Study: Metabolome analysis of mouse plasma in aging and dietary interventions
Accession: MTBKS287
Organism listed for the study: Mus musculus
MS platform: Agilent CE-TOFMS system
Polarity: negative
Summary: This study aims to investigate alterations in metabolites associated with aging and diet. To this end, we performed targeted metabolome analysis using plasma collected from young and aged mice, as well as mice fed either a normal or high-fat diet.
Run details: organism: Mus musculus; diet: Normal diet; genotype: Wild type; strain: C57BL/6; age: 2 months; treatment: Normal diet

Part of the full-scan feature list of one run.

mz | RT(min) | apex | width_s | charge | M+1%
106.021 | 24.96 | 1.6e3 | 44 | - | -
58.709 | 24.98 | 4.1e3 | 5 | - | -
61.277 | 24.98 | 2.2e3 | 5 | - | -
180.081 | 24.99 | 2.0e3 | 51 | - | -
60.365 | 25.00 | 4.9e3 | 7 | - | -
60.464 | 25.00 | 4.2e3 | 9 | - | -
121.266 | 25.00 | 2.3e3 | 5 | - | -
124.035 | 25.00 | 1.9e3 | 21 | - | -
119.930 | 25.01 | 7.1e3 | 5 | - | -
60.491 | 25.04 | 4.1e3 | 5 | - | -
59.653 | 25.05 | 1.4e4 | 5 | - | -
61.418 | 25.05 | 1.8e3 | 6 | - | -
61.577 | 25.05 | 1.6e3 | 5 | - | -
180.029 | 25.06 | 1.1e4 | 40 | - | -
118.186 | 25.07 | 2.0e3 | 4 | - | -
194.984 | 25.07 | 2.0e3 | 23 | - | -
59.779 | 25.08 | 1.0e4 | 5 | - | -
361.074 | 25.08 | 1.6e3 | 33 | - | -
61.090 | 25.09 | 3.1e3 | 9 | - | -
118.933 | 25.09 | 1.7e3 | 8 | - | -
144.991 | 25.09 | 1.7e3 | 5 | - | -
60.256 | 25.10 | 5.7e3 | 5 | - | -
61.555 | 25.10 | 1.7e3 | 6 | - | -
60.908 | 25.11 | 2.6e3 | 6 | - | -
118.236 | 25.11 | 2.0e3 | 8 | - | -
75.980 | 25.13 | 2.6e3 | 301 | - | -
121.253 | 25.13 | 2.2e3 | 7 | - | -
61.596 | 25.13 | 1.6e3 | 7 | - | -
60.695 | 25.14 | 3.3e3 | 5 | - | -
61.313 | 25.14 | 2.1e3 | 5 | - | -
121.522 | 25.14 | 1.7e3 | 4 | - | -
60.881 | 25.16 | 2.7e3 | 5 | - | -
58.481 | 25.16 | 1.9e3 | 5 | - | -
77.996 | 25.17 | 3.8e3 | 210 | - | -
122.037 | 25.18 | 2.6e3 | 6 | - | -
118.870 | 25.18 | 1.6e3 | 6 | - | -
58.812 | 25.19 | 4.2e3 | 8 | - | -
62.024 | 25.19 | 2.5e3 | 6 | - | -
121.509 | 25.19 | 1.7e3 | 7 | - | -
118.761 | 25.19 | 1.6e3 | 5 | - | -
94.015 | 25.20 | 4.3e3 | 21 | - | -
61.217 | 25.22 | 2.4e3 | 7 | - | -
118.476 | 25.22 | 2.0e3 | 5 | - | -
118.920 | 25.22 | 1.8e3 | 5 | - | -
60.863 | 25.23 | 2.8e3 | 5 | - | -
123.992 | 25.23 | 1.7e3 | 11 | - | -
60.727 | 25.24 | 3.0e3 | 6 | - | -
194.984 | 25.24 | 2.0e3 | 15 | - | -
60.148 | 25.25 | 7.4e3 | 10 | - | -
60.809 | 25.25 | 2.7e3 | 5 | - | -
60.202 | 25.26 | 6.1e3 | 9 | - | -
61.445 | 25.26 | 2.0e3 | 5 | - | -
120.735 | 25.27 | 3.0e3 | 5 | - | -
118.628 | 25.28 | 1.7e3 | 9 | - | -
92.414 | 25.29 | 2.4e3 | 6 | - | -
61.281 | 25.29 | 2.1e3 | 5 | - | -
92.133 | 25.30 | 1.0e4 | 4 | - | -
58.905 | 25.30 | 4.1e3 | 4 | - | -
118.927 | 25.30 | 1.7e3 | 5 | - | -
92.191 | 25.32 | 4.7e3 | 15 | - | -
118.198 | 25.32 | 1.9e3 | 5 | - | -
61.555 | 25.32 | 1.7e3 | 6 | - | -
60.447 | 25.33 | 4.3e3 | 7 | - | -
118.965 | 25.34 | 1.8e3 | 6 | - | -
61.527 | 25.34 | 1.7e3 | 7 | - | -
61.464 | 25.35 | 1.8e3 | 10 | - | -
119.479 | 25.36 | 1.9e4 | 5 | - | -
60.998 | 25.36 | 1.8e4 | 7 | - | -
58.687 | 25.36 | 4.1e3 | 7 | - | -
60.564 | 25.37 | 3.8e3 | 7 | - | -
119.988 | 25.38 | 6.3e3 | 9 | - | -
59.983 | 25.39 | 1.6e4 | 11 | - | -
58.847 | 25.39 | 4.1e3 | 5 | - | -
194.989 | 25.40 | 1.7e3 | 13 | - | -
59.626 | 25.42 | 1.5e4 | 8 | - | -
60.936 | 25.42 | 2.5e3 | 5 | - | -
60.673 | 25.43 | 3.3e3 | 5 | - | -
58.634 | 25.44 | 3.9e3 | 6 | - | -
60.854 | 25.44 | 2.6e3 | 7 | - | -
106.022 | 25.44 | 1.7e3 | 9 | - | -
60.994 | 25.45 | 1.8e4 | 9 | - | -
92.133 | 25.45 | 1.0e4 | 13 | - | -
61.573 | 25.45 | 1.7e3 | 12 | - | -
59.630 | 25.46 | 1.5e4 | 6 | - | -
120.281 | 25.47 | 5.4e3 | 6 | - | -
120.511 | 25.47 | 3.7e3 | 3 | - | -
61.090 | 25.47 | 3.1e3 | 17 | - | -
92.313 | 25.47 | 3.1e3 | 7 | - | -
121.599 | 25.47 | 1.6e3 | 6 | - | -
123.990 | 25.48 | 1.7e3 | 5 | - | -
60.184 | 25.49 | 6.9e3 | 30 | - | -
58.901 | 25.49 | 4.2e3 | 5 | - | -
121.253 | 25.49 | 2.2e3 | 7 | - | -
682.021 | 25.49 | 2.0e3 | 33 | - | -
92.408 | 25.50 | 2.4e3 | 4 | - | -
58.972 | 25.54 | 4.4e3 | 5 | - | -
118.895 | 25.54 | 1.5e3 | 5 | - | -
58.838 | 25.56 | 4.0e3 | 10 | - | -
96.974 | 25.56 | 1.7e3 | 77 | - | -
120.632 | 25.57 | 3.4e3 | 6 | - | -
